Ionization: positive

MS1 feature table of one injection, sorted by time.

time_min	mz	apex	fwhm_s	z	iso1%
8.87	100.004	7.1e0	3	-	-
8.89	113.020	1.5e1	4	-	-
8.90	100.506	2.7e1	6	-	-
8.90	102.032	1.1e1	5	-	-
8.90	130.011	1.5e1	5	-	-
8.92	143.960	2.9e1	6	-	-
8.92	199.993	1.2e1	4	-	-
8.92	101.067	1.1e1	7	-	-
8.92	299.958	3.0e0	5	-	-
8.93	112.515	1.9e1	10	-	-
8.94	131.970	8.4e0	5	-	-
8.95	112.015	8.3e1	4	-	-
8.95	141.965	7.2e1	17	-	-
8.95	111.517	1.8e1	3	-	-
8.96	101.092	6.1e0	5	-	-
8.97	125.959	5.1e0	5	-	-
8.98	258.879	1.5e1	5	-	-
8.98	126.971	8.1e0	7	-	-
8.99	117.938	7.1e0	6	-	-
8.99	171.154	6.1e0	3	-	-
9.00	130.006	1.6e1	2	-	-
9.00	112.965	8.5e0	3	-	-
9.00	102.505	6.1e0	6	-	-
9.01	100.505	1.8e1	4	-	-
9.01	146.965	6.1e0	6	-	-
9.01	174.963	6.1e0	3	-	-
9.01	140.958	8.1e0	8	-	-
9.02	112.523	1.6e1	6	-	-
9.02	153.987	1.2e1	4	-	-
9.02	110.514	7.1e0	5	-	-
9.02	274.865	6.9e0	4	-	-
9.03	425.145	2.9e1	7	-	-
9.04	486.110	2.9e1	4	-	-
9.05	466.226	7.4e1	7	-	-
9.05	419.214	5.2e1	4	-	-
9.05	488.094	6.1e0	6	-	-
9.06	121.064	2.3e1	4	-	-
9.06	129.056	9.1e0	3	-	-
9.06	102.027	1.4e1	4	-	-
9.07	128.954	4.2e1	5	-	-
9.07	105.069	2.1e1	7	-	-
9.07	797.398	5.1e0	3	-	-
9.08	112.019	8.6e1	7	-	-
9.09	100.511	2.4e1	5	-	-
9.10	102.087	8.1e0	5	-	-
9.11	110.020	5.9e1	10	-	-
9.11	110.525	7.6e0	8	-	-
9.12	115.964	9.7e0	8	-	-
9.12	141.972	5.6e1	6	-	-
9.12	111.518	2.5e1	6	-	-
9.12	101.073	1.3e1	4	-	-
9.12	116.976	3.0e0	4	-	-
9.13	140.998	1.5e1	6	-	-
9.13	100.011	1.2e1	5	-	-
9.13	275.879	1.0e1	4	-	-
9.13	259.886	8.1e0	6	-	-
9.14	113.965	4.2e1	15	-	-
9.14	130.013	1.6e1	3	-	-
9.15	456.223	3.0e0	4	-	-
9.16	795.327	3.2e1	4	-	-
9.16	100.025	3.7e0	6	-	-
9.17	432.239	8.8e1	7	-	-
9.17	141.963	5.7e1	4	-	-
9.17	125.988	8.4e0	4	-	-
9.20	410.163	6.9e1	4	-	-
9.20	147.984	8.1e0	6	-	-
9.21	130.968	8.3e1	6	-	-
9.21	121.069	2.2e1	3	-	-
9.21	377.116	6.1e0	4	-	-
9.21	109.020	6.1e0	3	-	-
9.22	113.015	1.5e1	7	-	-
9.22	369.195	8.8e0	3	-	-
9.23	125.984	6.1e0	4	-	-
9.23	101.069	1.6e1	11	-	-
9.23	102.021	1.4e1	3	-	-
9.25	128.956	4.5e1	7	-	-
9.25	284.909	8.1e0	4	-	-
9.26	117.957	7.1e0	3	-	-
9.27	141.963	6.9e1	5	-	-
9.27	125.960	4.8e0	5	-	-
9.28	159.968	2.8e1	7	-	-
9.28	143.952	1.5e1	2	-	-
9.29	109.015	4.1e0	4	-	-
9.31	143.052	8.1e0	5	-	-
9.31	242.885	6.1e0	6	-	-
9.32	128.954	4.3e1	3	-	-
9.32	185.992	8.1e0	5	-	-
9.33	145.985	4.1e0	5	-	-
9.34	139.998	1.1e1	3	-	-
9.34	110.023	4.9e1	7	-	-
9.36	113.969	4.1e1	10	-	-
9.37	165.979	1.1e1	3	-	-
9.38	186.961	9.9e1	6	-	-
9.38	154.995	2.4e1	3	-	-
9.39	146.971	8.7e0	4	-	-
9.40	100.510	2.8e1	15	-	-
9.40	100.009	8.1e0	4	-	-
9.42	102.029	1.6e1	3	-	-
9.45	128.954	4.9e1	7	-	-
9.45	159.970	2.9e1	6	-	-
9.45	114.973	9.6e0	4	-	-
9.46	110.020	6.0e1	17	-	-
9.46	112.520	1.3e1	4	-	-
9.47	147.065	5.1e0	4	-	-
9.49	149.960	1.4e1	4	-	-
9.51	113.019	1.8e1	5	-	-
9.51	100.012	8.0e0	2	-	-
9.53	172.970	1.8e1	8	-	-
9.54	157.996	2.4e1	3	-	-
9.56	142.983	1.1e1	7	-	-
9.56	114.972	6.6e0	4	-	-
9.57	110.022	5.0e1	3	-	-
9.57	147.970	1.3e1	7	-	-
9.57	144.973	1.1e1	5	-	-
9.57	306.882	6.7e0	7	-	-
9.59	110.516	1.0e1	3	-	-
9.61	241.892	3.0e1	4	-	-
9.61	112.515	2.1e1	3	-	-
9.61	100.015	8.7e0	5	-	-
9.62	139.026	1.3e1	3	-	-
9.62	143.054	5.9e0	4	-	-
9.63	100.514	2.5e1	5	-	-
9.63	102.035	1.1e1	6	-	-
9.63	110.523	9.1e0	4	-	-
9.64	114.974	1.0e1	4	-	-
9.67	100.508	3.0e1	5	-	-
9.68	109.022	5.1e0	7	-	-
9.70	186.961	9.0e1	4	-	-
9.71	184.980	5.9e1	3	-	-
9.71	170.012	5.1e0	4	-	-
9.72	139.994	2.0e1	8	-	-
9.72	128.954	3.7e1	12	-	-
9.72	171.997	2.5e1	7	-	-
9.72	143.961	2.4e1	8	-	-
9.73	165.997	1.2e1	5	-	-
9.74	270.882	4.1e0	6	-	-
9.76	129.045	6.1e0	3	-	-
9.77	113.015	1.8e1	3	-	-
9.77	282.884	6.1e0	5	-	-
9.78	141.962	5.8e1	6	-	-
9.79	100.510	2.9e1	3	-	-
9.80	115.962	9.1e0	6	-	-
9.80	101.038	8.6e0	2	-	-
9.80	157.024	6.1e0	5	-	-
9.81	223.974	8.1e0	4	-	-
9.82	172.987	2.7e1	3	-	-
9.83	143.966	2.6e1	4	-	-
9.83	110.523	1.4e1	4	-	-
9.83	130.009	1.9e1	4	-	-
9.83	176.977	1.0e1	4	-	-
9.83	101.505	6.4e0	4	-	-
9.84	114.015	6.1e0	6	-	-
9.85	139.989	2.6e1	4	-	-
9.85	114.976	8.3e0	6	-	-
9.85	102.098	5.1e0	3	-	-
9.86	149.954	1.5e1	5	-	-
9.86	110.529	9.1e0	3	-	-
9.86	126.980	5.6e0	3	-	-
9.86	167.009	5.1e0	4	-	-
9.87	236.933	1.2e1	5	-	-
9.88	100.509	2.3e1	5	-	-
9.88	199.991	1.2e1	3	-	-
9.89	111.521	3.2e1	10	-	-
9.89	180.979	3.0e0	6	-	-
9.93	131.968	5.1e0	5	-	-
9.94	145.935	9.1e0	4	-	-
9.94	100.513	2.2e1	3	-	-
9.94	110.523	9.1e0	3	-	-
9.96	186.958	9.2e1	5	-	-
9.96	128.952	2.4e1	3	-	-
9.96	153.985	1.7e1	3	-	-
9.96	101.510	6.9e0	4	-	-
9.96	246.932	4.8e0	5	-	-
9.97	130.970	8.1e1	24	-	-
9.98	158.005	2.8e1	10	-	-
9.98	130.004	1.6e1	7	-	-
9.98	146.986	5.1e0	3	-	-
9.99	303.888	1.7e1	4	-	-
10.00	318.294	8.1e0	5	-	-
10.00	143.960	2.3e1	7	-	-
10.00	100.018	9.1e0	4	-	-
10.01	306.901	6.1e0	4	-	-
10.02	111.524	3.7e1	8	-	-
10.02	148.975	7.4e0	4	-	-
10.03	241.894	3.7e1	4	-	-
10.03	111.517	2.7e1	7	-	-
10.03	139.985	2.3e1	8	-	-
10.03	112.524	2.3e1	5	-	-
10.04	147.979	4.6e0	4	-	-
10.06	112.960	8.1e0	5	-	-
10.07	128.956	3.3e1	7	-	-
10.09	100.010	7.0e0	5	-	-
10.10	165.979	1.2e1	8	-	-
10.10	102.043	8.0e0	5	-	-
10.11	153.976	1.5e1	5	-	-
10.11	112.519	1.3e1	3	-	-
10.11	139.969	1.1e1	4	-	-
10.11	139.998	2.3e1	4	-	-
10.11	139.021	1.6e1	5	-	-
10.13	130.016	1.4e1	3	-	-
